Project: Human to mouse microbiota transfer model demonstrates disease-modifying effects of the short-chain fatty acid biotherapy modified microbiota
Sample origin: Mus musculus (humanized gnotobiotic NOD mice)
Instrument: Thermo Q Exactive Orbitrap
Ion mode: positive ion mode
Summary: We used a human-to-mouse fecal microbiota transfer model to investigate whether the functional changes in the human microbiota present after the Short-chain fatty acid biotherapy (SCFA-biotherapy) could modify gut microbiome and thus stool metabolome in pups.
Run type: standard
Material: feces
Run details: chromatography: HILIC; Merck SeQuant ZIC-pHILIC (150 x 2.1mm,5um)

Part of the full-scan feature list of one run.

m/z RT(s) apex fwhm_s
185.0927 542 1.3e5 17
166.9753 542 1.3e5 76
226.1808 542 1.1e5 8
472.3797 542 1.1e5 9
332.1868 542 1.0e5 10
227.0799 543 3.5e5 14
88.0758 543 2.5e5 68
233.1138 543 2.4e5 19
192.1043 543 2.3e5 14
151.1163 543 1.9e5 13
111.0442 543 1.3e5 45
428.1417 543 1.2e5 7
307.2133 543 1.1e5 12
212.0745 544 3.2e5 37
400.2160 544 1.1e5 11
385.9819 544 1.0e5 12
462.3499 545 3.5e5 44
407.9897 545 1.5e5 16
452.3565 545 1.4e5 21
118.0501 545 1.2e5 8
188.0924 545 1.1e5 9
114.0632 545 9.7e4 11
146.0606 546 2.1e5 16
212.0334 546 1.8e5 79
215.0945 546 1.8e5 48
132.9650 546 1.2e5 24
147.0792 546 1.2e5 14
454.3812 546 1.1e5 7
146.0972 546 1.0e5 7
132.1022 547 6.1e5 21
158.1512 547 3.6e5 19
177.1108 547 1.1e5 14
352.2534 547 1.1e5 21
233.0878 548 7.4e5 18
143.1183 548 5.4e5 16
339.0519 548 2.8e5 20
178.1231 548 1.2e5 31
187.0973 548 1.0e5 12
702.4953 548 9.8e4 8
245.1500 548 9.0e4 8
212.1290 549 2.4e5 15
212.0683 549 1.8e5 9
340.3270 549 1.7e5 10
105.9539 549 1.4e5 19
182.1027 549 1.3e5 15
158.0969 549 9.8e4 11
155.1296 549 9.1e4 12
255.0690 550 3.4e5 17
273.0802 550 2.9e5 21
146.0721 550 2.5e5 4
165.0761 550 1.3e5 9
114.0552 550 1.2e5 71
480.8546 550 1.0e5 8
118.0653 550 9.6e4 40
95.0605 551 4.0e5 27
340.2262 551 2.5e5 22
212.0790 551 2.5e5 10
379.0447 551 1.9e5 17
182.0815 551 9.0e4 7
245.1866 551 9.0e4 8
445.1649 551 9.0e4 6
215.1760 552 1.1e5 7
172.1700 552 9.8e4 10
195.0659 552 9.5e4 7
136.0565 552 9.2e4 10
178.1062 553 5.8e5 22
395.2160 553 5.1e5 42
278.2123 553 1.7e5 25
128.9498 553 1.3e5 7
345.0873 554 5.7e5 16
203.1071 554 1.3e5 19
294.2069 554 1.2e5 15
238.1442 554 1.0e5 5
203.9562 554 9.8e4 6
218.1393 555 2.0e5 15
373.1853 555 1.2e5 12
302.5661 555 1.0e5 6
384.2207 555 9.6e4 8
161.0798 556 1.2e5 14
182.1543 556 1.1e5 17
148.0761 556 9.3e4 13
137.9842 557 1.4e5 51
334.8721 557 1.1e5 8
294.0741 558 3.0e5 22
610.8662 558 1.7e5 14
137.0657 559 1.9e5 15
424.8653 559 1.8e5 18
153.1028 559 1.4e5 55
340.3393 559 1.3e5 9
542.8579 559 9.9e4 14
196.0836 559 9.6e4 10
308.8865 560 1.7e5 24
307.2134 560 1.0e5 8
163.1331 561 1.3e5 8
362.0231 561 1.3e5 22
292.8769 561 1.0e5 17
245.1506 561 9.2e4 6
212.1231 562 2.1e5 8
171.1208 562 1.2e5 13
127.0505 562 1.2e5 11
199.2173 562 1.1e5 11
100.1119 563 4.1e5 34
227.1390 563 1.9e5 14
340.3155 563 1.8e5 16
360.1815 563 1.5e5 57
235.1181 563 1.4e5 82
570.8482 563 1.1e5 12
632.8482 564 2.2e5 19
446.8472 564 2.1e5 18
413.7908 564 1.9e5 8
129.9572 564 1.7e5 13
234.1857 564 1.5e5 21
165.0549 564 1.4e5 44
166.1075 565 1.9e5 10
157.0978 565 1.4e5 8
225.1966 565 1.4e5 19
355.2233 566 4.1e5 38
229.0811 566 3.0e5 18
250.0296 566 1.9e5 12
177.1280 566 1.9e5 27
267.1343 566 1.9e5 11
396.2189 566 1.5e5 11
106.9718 566 1.1e5 86
151.0490 567 3.6e5 13
142.1171 567 2.9e5 71
212.1291 567 2.1e5 13
679.4521 567 2.0e5 10
129.1025 567 1.5e5 31
95.0605 568 3.8e5 199
224.0784 568 2.4e5 13
158.0816 568 2.2e5 94
103.9557 569 2.3e5 65
209.1655 569 2.1e5 22
167.0571 570 6.9e5 15
150.0492 570 2.3e5 17
166.0189 571 7.4e5 12
189.0588 571 6.1e5 18
102.0915 571 3.4e5 190
200.2015 571 3.1e5 188
166.0417 572 5.4e5 10
219.0008 572 3.6e5 13
377.1609 572 3.2e5 7
206.0273 572 2.3e5 14
470.9482 572 1.7e5 8
399.1425 572 1.1e5 5
114.0664 573 5.1e5 12
210.0366 573 5.0e5 12
166.0122 573 2.8e5 7
115.0060 573 2.5e5 12
269.0211 573 2.5e5 13
252.1446 573 1.5e5 29
153.1030 573 1.4e5 11
296.0519 574 2.2e5 24
189.0509 574 2.0e5 13
290.1605 575 4.8e5 15
100.1120 576 4.5e5 6
166.1037 576 2.4e5 7
238.1075 576 2.1e5 12
212.1232 577 1.8e5 9
246.1339 577 1.7e5 20
137.0795 577 1.3e5 17
239.1500 577 9.9e4 28
144.0657 578 1.8e5 12
358.9185 579 2.0e5 31
215.1758 579 1.3e5 15
166.1001 580 3.4e5 6
165.0549 580 1.4e5 17
179.1074 580 1.2e5 15
285.2414 580 1.1e5 27
229.1553 580 1.0e5 15
215.1037 581 1.1e5 7
183.0658 581 9.9e4 5
343.3070 582 2.3e5 9
546.7964 582 1.3e5 31
472.3793 582 1.1e5 12
206.1546 582 1.1e5 11
679.5727 582 1.1e5 28
100.1119 582 4.5e5 9
340.3030 582 3.0e5 87
293.1500 582 1.9e5 27
203.1075 582 1.3e5 6
508.8475 582 1.3e5 31
245.1864 582 1.0e5 6
170.1009 582 9.4e4 9
224.0789 582 9.1e4 19
350.2682 583 1.7e5 14
99.0554 583 1.1e5 12
453.2347 583 9.6e4 10
126.0553 585 1.3e5 15
480.8538 585 9.5e4 23
238.1442 586 1.3e5 35
312.8926 586 9.5e4 11
162.0552 588 1.7e5 13
316.1892 588 1.4e5 23
147.1133 588 1.1e5 8
648.8208 588 1.0e5 15
340.2267 589 2.3e5 31
145.9858 589 2.1e5 21
266.1606 589 1.5e5 13
127.0868 589 1.2e5 28
